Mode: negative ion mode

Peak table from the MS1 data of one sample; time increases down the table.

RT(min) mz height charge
1.83 438.033 3.6e1 -
1.83 146.970 3.0e0 -
1.84 120.995 2.1e1 -
1.84 1208.385 1.6e1 -
1.85 936.282 1.3e1 -
1.85 629.181 9.1e0 -
1.85 102.949 8.1e0 -
1.85 160.890 8.1e0 -
1.86 468.086 2.7e1 -
1.86 116.925 1.7e1 -
1.86 1404.436 1.6e1 -
1.86 1097.338 1.2e1 -
1.87 103.921 1.2e1 -
1.87 122.893 7.1e0 -
1.87 101.945 4.1e0 -
1.88 118.995 4.1e0 -
1.89 306.074 5.3e1 -
1.89 318.080 5.3e1 -
1.89 649.093 4.6e1 -
1.89 631.175 3.1e1 -
1.89 635.104 2.9e1 -
1.89 378.028 1.1e1 -
1.89 762.019 9.1e0 -
1.89 162.900 8.7e0 -
1.89 152.889 5.1e0 -
1.90 358.990 1.8e1 -
1.90 702.007 9.1e0 -
1.90 662.070 7.9e0 -
1.90 617.944 7.1e0 -
1.90 119.044 5.1e0 -
1.91 809.250 1.0e1 -
1.92 703.001 1.1e1 -
1.93 326.109 4.1e1 -
1.94 1241.374 3.3e1 -
1.94 1243.380 9.1e0 -
1.94 1079.356 5.1e0 -
1.95 220.052 1.1e1 -
1.96 137.007 5.6e1 -
1.96 665.074 3.1e1 -
1.96 341.106 2.6e1 -
